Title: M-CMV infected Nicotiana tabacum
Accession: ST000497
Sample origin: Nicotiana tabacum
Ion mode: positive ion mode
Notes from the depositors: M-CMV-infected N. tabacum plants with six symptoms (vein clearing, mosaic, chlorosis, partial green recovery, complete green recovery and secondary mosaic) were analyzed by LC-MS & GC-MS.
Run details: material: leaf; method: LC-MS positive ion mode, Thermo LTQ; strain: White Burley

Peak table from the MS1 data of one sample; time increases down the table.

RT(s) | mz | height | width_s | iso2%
339 | 662.5 | 1.1e4 | 6 | -
339 | 522.6 | 6.0e4 | 2 | -
339 | 731.8 | 5.8e4 | 2 | -
339 | 743.7 | 5.1e4 | 3 | -
339 | 801.8 | 4.5e4 | 4 | -
339 | 270.5 | 4.4e4 | 2 | -
339 | 346.3 | 3.8e4 | 5 | -
339 | 427.4 | 3.8e4 | 3 | -
339 | 613.7 | 2.6e4 | 3 | -
339 | 986.9 | 1.9e4 | 1 | -
339 | 770.4 | 1.7e4 | 4 | -
339 | 738.7 | 1.7e4 | 3 | -
339 | 287.0 | 1.6e4 | 3 | -
339 | 164.2 | 1.4e4 | 13 | -
339 | 739.4 | 1.2e4 | 4 | -
340 | 449.6 | 3.7e4 | 3 | -
340 | 443.5 | 3.0e4 | 5 | -
340 | 800.7 | 2.4e4 | 5 | -
340 | 775.8 | 2.3e4 | 4 | -
340 | 882.7 | 2.1e4 | 3 | -
340 | 350.4 | 1.9e4 | 5 | -
340 | 378.4 | 1.7e4 | 3 | -
340 | 394.5 | 1.5e4 | 5 | -
340 | 388.3 | 1.1e4 | 5 | -
340 | 356.6 | 1.1e4 | 4 | -
340 | 928.8 | 3.6e4 | 12 | -
340 | 784.9 | 3.3e4 | 4 | -
340 | 877.9 | 2.6e4 | 6 | -
340 | 272.4 | 1.7e4 | 8 | -
340 | 334.3 | 1.7e4 | 3 | -
340 | 679.5 | 1.5e4 | 4 | -
340 | 339.5 | 1.4e4 | 3 | -
340 | 869.8 | 1.4e4 | 15 | -
340 | 442.8 | 1.4e4 | 3 | -
340 | 658.6 | 1.2e4 | 6 | -
340 | 971.8 | 1.1e4 | 13 | -
340 | 399.5 | 1.1e4 | 10 | -
341 | 538.3 | 6.0e4 | 3 | 24
341 | 663.7 | 2.0e4 | 10 | -
341 | 653.8 | 1.4e4 | 4 | -
341 | 797.8 | 3.7e4 | 10 | -
341 | 787.8 | 2.5e4 | 8 | -
341 | 650.8 | 2.2e4 | 2 | -
341 | 652.0 | 1.7e4 | 4 | -
341 | 807.9 | 1.6e4 | 6 | -
341 | 890.6 | 5.4e4 | 17 | -
341 | 417.5 | 3.2e4 | 2 | -
341 | 862.5 | 2.5e4 | 8 | -
341 | 669.6 | 2.5e4 | 3 | -
341 | 759.9 | 2.0e4 | 2 | -
341 | 300.6 | 1.9e4 | 6 | -
341 | 806.8 | 1.6e4 | 7 | -
341 | 983.9 | 1.5e4 | 13 | -
341 | 989.0 | 1.3e4 | 3 | -
341 | 814.8 | 1.3e4 | 8 | -
342 | 271.3 | 5.6e4 | 3 | -
342 | 797.6 | 4.2e4 | 6 | -
342 | 680.8 | 3.2e4 | 6 | -
342 | 757.8 | 1.9e4 | 3 | -
342 | 838.2 | 1.7e4 | 3 | -
342 | 657.9 | 1.5e4 | 4 | -
342 | 821.8 | 1.2e4 | 7 | -
342 | 792.0 | 1.2e4 | 15 | -
342 | 843.2 | 1.1e4 | 3 | -
342 | 300.4 | 2.9e4 | 3 | -
342 | 322.5 | 1.9e4 | 3 | -
342 | 781.4 | 1.7e4 | 4 | -
342 | 381.4 | 1.7e4 | 2 | -
342 | 983.2 | 1.6e4 | 3 | -
342 | 992.7 | 1.1e4 | 3 | -
342 | 567.1 | 1.1e4 | 5 | -
343 | 647.9 | 5.0e4 | 5 | -
343 | 824.6 | 5.0e4 | 5 | -
343 | 708.4 | 2.0e4 | 4 | -
343 | 945.9 | 1.7e4 | 10 | -
343 | 987.9 | 1.7e4 | 5 | -
343 | 995.1 | 1.4e4 | 7 | -
343 | 761.7 | 1.3e4 | 4 | -
343 | 600.7 | 4.5e4 | 2 | -
343 | 696.1 | 4.0e4 | 8 | -
343 | 646.8 | 2.7e4 | 9 | -
343 | 95.5 | 2.3e4 | 5 | -
343 | 427.5 | 2.2e4 | 3 | -
343 | 623.8 | 2.1e4 | 3 | -
343 | 980.4 | 2.0e4 | 4 | -
343 | 814.5 | 1.6e4 | 3 | -
343 | 599.6 | 1.6e4 | 9 | -
343 | 820.4 | 1.2e4 | 9 | -
343 | 870.9 | 1.1e4 | 13 | -
344 | 911.7 | 6.3e4 | 16 | -
344 | 880.8 | 5.9e4 | 11 | -
344 | 686.2 | 5.1e4 | 5 | -
344 | 835.1 | 4.6e4 | 10 | -
344 | 311.4 | 4.1e4 | 3 | -
344 | 317.3 | 3.6e4 | 2 | -
344 | 305.5 | 3.4e4 | 2 | -
344 | 288.6 | 2.5e4 | 3 | -
344 | 964.2 | 2.3e4 | 3 | -
344 | 943.9 | 2.2e4 | 6 | -
344 | 946.5 | 2.0e4 | 6 | -
344 | 511.5 | 1.9e4 | 2 | -
344 | 287.3 | 1.8e4 | 5 | -
344 | 872.8 | 1.7e4 | 20 | -
344 | 939.6 | 1.7e4 | 5 | -
344 | 448.4 | 1.7e4 | 3 | -
344 | 325.5 | 1.1e4 | 5 | -
344 | 706.8 | 4.5e4 | 5 | -
344 | 357.5 | 3.4e4 | 2 | -
344 | 568.3 | 2.1e4 | 3 | -
344 | 954.7 | 1.5e4 | 5 | -
344 | 833.2 | 5.0e4 | 7 | -
344 | 914.5 | 3.6e4 | 5 | -
344 | 969.8 | 3.1e4 | 2 | -
344 | 908.8 | 3.1e4 | 16 | -
344 | 822.3 | 2.5e4 | 7 | -
344 | 774.6 | 2.3e4 | 3 | -
344 | 610.4 | 1.6e4 | 3 | -
344 | 958.3 | 1.3e4 | 4 | -
344 | 627.9 | 1.2e4 | 6 | -
344 | 991.4 | 1.1e4 | 7 | -
345 | 687.2 | 3.4e4 | 6 | -
345 | 883.0 | 3.1e4 | 3 | -
345 | 846.9 | 3.1e4 | 3 | -
345 | 968.7 | 2.2e4 | 6 | -
345 | 871.9 | 1.6e4 | 3 | -
345 | 867.5 | 1.5e4 | 3 | -
345 | 770.7 | 1.5e4 | 3 | -
345 | 947.5 | 1.3e4 | 7 | -
345 | 949.1 | 1.3e4 | 5 | -
345 | 997.0 | 1.2e4 | 5 | -
345 | 669.0 | 1.1e4 | 4 | -
345 | 905.8 | 3.5e4 | 11 | -
345 | 634.9 | 2.8e4 | 4 | -
345 | 949.8 | 1.6e4 | 21 | -
345 | 709.5 | 1.5e4 | 5 | -
345 | 666.8 | 1.4e4 | 5 | -
345 | 660.6 | 1.4e4 | 4 | -
345 | 662.7 | 1.4e4 | 9 | -
345 | 858.0 | 1.4e4 | 8 | -
345 | 855.8 | 1.3e4 | 6 | -
345 | 477.4 | 1.2e4 | 5 | -
345 | 792.6 | 1.1e4 | 15 | -
346 | 891.8 | 3.7e4 | 15 | -
346 | 680.2 | 3.4e4 | 3 | -
346 | 695.3 | 2.4e4 | 3 | -
346 | 782.1 | 2.2e4 | 3 | -
346 | 770.5 | 2.0e4 | 3 | -
346 | 840.4 | 1.7e4 | 3 | -
346 | 709.9 | 1.5e4 | 7 | -
346 | 645.5 | 1.4e4 | 5 | -
346 | 894.0 | 6.4e4 | 20 | -
346 | 696.4 | 3.5e4 | 12 | -
346 | 489.2 | 3.4e4 | 3 | -
346 | 750.9 | 3.1e4 | 2 | -
346 | 695.7 | 2.6e4 | 6 | -
346 | 330.6 | 2.0e4 | 3 | -
346 | 748.8 | 1.9e4 | 7 | -
346 | 747.5 | 1.1e4 | 5 | -
347 | 721.8 | 2.9e4 | 30 | -
347 | 919.0 | 2.7e4 | 8 | -
347 | 481.7 | 2.5e4 | 2 | -
347 | 476.3 | 1.8e4 | 3 | -
347 | 986.1 | 1.8e4 | 5 | -
347 | 969.3 | 1.7e4 | 3 | -
347 | 427.2 | 1.3e4 | 2 | -
347 | 617.9 | 1.2e4 | 11 | -
347 | 593.5 | 1.2e4 | 4 | -
347 | 431.1 | 1.1e4 | 3 | -
347 | 697.4 | 5.3e4 | 4 | -
347 | 796.6 | 5.2e4 | 3 | -
347 | 881.9 | 5.2e4 | 21 | -
347 | 907.8 | 4.8e4 | 15 | -
347 | 938.0 | 4.8e4 | 3 | -
347 | 865.8 | 3.4e4 | 3 | -
347 | 516.4 | 3.2e4 | 2 | -
347 | 882.5 | 3.1e4 | 7 | -
347 | 633.6 | 2.9e4 | 3 | -
347 | 864.9 | 2.1e4 | 5 | -
347 | 836.9 | 2.1e4 | 9 | -
347 | 998.8 | 2.1e4 | 3 | -
347 | 822.7 | 2.0e4 | 6 | -
347 | 964.6 | 2.0e4 | 4 | -
347 | 745.6 | 2.0e4 | 5 | -
347 | 679.1 | 1.9e4 | 11 | -
347 | 948.0 | 1.8e4 | 3 | -
347 | 670.8 | 1.7e4 | 7 | -
347 | 789.9 | 1.6e4 | 5 | -
347 | 996.0 | 1.4e4 | 5 | -
347 | 413.4 | 1.4e4 | 5 | -
347 | 521.6 | 1.4e4 | 5 | -
347 | 400.4 | 1.3e4 | 3 | -
347 | 693.6 | 1.3e4 | 3 | -
347 | 388.3 | 1.1e4 | 10 | -
347 | 860.7 | 2.8e4 | 5 | -
347 | 874.6 | 1.3e4 | 11 | -
347 | 760.4 | 1.3e4 | 3 | -
347 | 940.1 | 1.3e4 | 2 | -
347 | 691.8 | 1.1e4 | 10 | -
348 | 974.8 | 4.7e4 | 2 | -
348 | 979.9 | 4.2e4 | 7 | -
